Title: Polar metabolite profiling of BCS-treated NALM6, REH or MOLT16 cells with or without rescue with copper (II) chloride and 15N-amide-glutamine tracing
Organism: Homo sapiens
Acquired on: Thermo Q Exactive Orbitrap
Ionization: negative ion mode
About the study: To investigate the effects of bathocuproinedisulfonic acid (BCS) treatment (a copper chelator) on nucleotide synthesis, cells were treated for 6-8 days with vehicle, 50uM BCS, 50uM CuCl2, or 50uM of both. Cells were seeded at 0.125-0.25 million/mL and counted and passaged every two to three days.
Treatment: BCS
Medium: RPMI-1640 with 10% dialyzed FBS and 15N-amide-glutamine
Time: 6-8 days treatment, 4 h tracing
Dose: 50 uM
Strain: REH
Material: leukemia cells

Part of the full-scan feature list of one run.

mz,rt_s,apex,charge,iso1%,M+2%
564.004,188,5.2e5,1,25,12
202.037,189,2.5e5,-,-,-
197.997,189,2.3e5,-,-,-
545.046,189,1.6e5,-,-,-
213.983,189,1.5e5,-,-,-
149.995,189,1.4e5,-,-,-
193.063,190,4.8e5,-,-,-
379.992,190,3.2e5,-,-,-
224.979,192,3.4e5,-,-,-
179.001,192,2.1e5,-,-,-
223.986,193,6.0e5,-,-,-
392.987,193,3.7e5,1,19,-
287.998,193,3.5e5,-,-,-
441.079,193,1.8e5,-,-,-
337.981,193,1.7e5,-,-,-
257.031,193,1.4e5,-,-,-
212.058,193,1.4e5,-,-,-
458.944,194,1.5e5,-,-,-
490.882,195,1.4e6,-,-,-
290.980,195,1.2e6,1,18,-
106.042,195,7.2e5,-,-,-
442.933,195,6.3e5,1,14,-
320.973,195,5.7e5,-,-,-
172.959,195,4.0e5,-,-,-
443.096,195,3.2e5,-,-,-
132.058,195,3.1e5,-,-,-
413.960,195,2.7e5,-,-,-
244.946,195,2.4e5,-,-,-
120.058,195,1.7e5,-,-,-
183.079,195,1.6e5,-,-,-
378.989,196,1.9e6,-,-,-
256.047,196,3.4e5,-,-,-
458.877,196,1.7e5,-,-,-
139.053,196,1.7e5,-,-,-
458.884,197,1.4e5,-,-,-
204.977,198,2.6e5,-,-,-
136.055,198,1.7e5,-,-,-
223.073,198,1.5e5,-,-,-
117.021,199,1.1e6,-,-,-
135.032,199,1.1e6,-,-,-
209.004,199,8.5e5,-,-,-
183.985,199,2.4e5,-,-,-
480.892,199,2.0e5,-,-,-
140.001,199,2.0e5,-,-,-
140.013,199,1.7e5,-,-,-
321.966,200,3.6e5,-,-,-
89.025,201,1.1e6,-,-,-
186.006,201,8.2e5,-,-,-
161.011,201,7.4e5,-,-,-
152.000,201,6.7e5,-,-,-
276.981,201,3.8e5,-,-,-
168.999,201,2.7e5,-,-,-
212.975,201,1.8e5,-,-,-
426.962,202,3.7e5,-,-,-
427.164,202,1.5e5,-,-,-
151.965,202,1.4e6,-,-,-
461.909,202,8.4e5,-,-,-
166.056,202,4.9e5,-,-,-
462.901,202,3.3e5,-,-,-
153.990,202,2.4e5,-,-,-
185.113,202,2.2e5,-,-,-
106.997,202,2.2e5,-,-,-
437.013,202,2.1e5,-,-,-
133.996,202,1.6e5,-,-,-
154.016,203,6.1e5,-,-,-
184.971,203,2.4e5,-,-,-
398.003,203,2.2e5,-,-,-
122.996,203,2.0e5,-,-,-
149.995,203,1.6e5,-,-,-
126.021,203,1.5e5,-,-,-
868.573,203,1.4e5,-,-,-
153.961,203,1.4e5,-,-,-
175.026,205,1.1e6,-,-,-
448.920,205,4.1e5,-,-,-
426.710,205,2.1e5,-,-,-
286.057,205,1.5e5,-,-,-
154.971,205,1.5e5,-,-,-
260.923,206,7.8e5,-,-,-
141.021,206,6.2e5,-,-,-
216.934,206,5.5e5,-,-,-
195.005,206,4.0e5,-,-,-
414.921,206,3.1e5,-,-,-
370.036,206,2.6e5,-,-,-
82.030,206,1.7e5,-,-,-
179.000,206,1.5e5,-,-,-
552.937,207,4.4e5,-,-,-
368.975,207,2.5e5,-,-,-
167.990,208,1.8e6,-,-,-
168.968,208,7.1e5,-,-,-
886.855,208,6.0e5,1,53,37
106.997,208,2.9e5,-,-,-
404.930,208,2.5e5,-,-,-
877.867,208,2.3e5,1,66,-
186.966,208,1.9e5,-,-,-
80.981,208,1.9e5,-,-,-
793.920,208,1.8e5,-,-,-
520.013,208,1.6e5,-,-,-
213.468,208,1.6e5,-,-,-
427.916,209,2.2e5,-,-,-
214.973,209,7.4e5,-,-,-
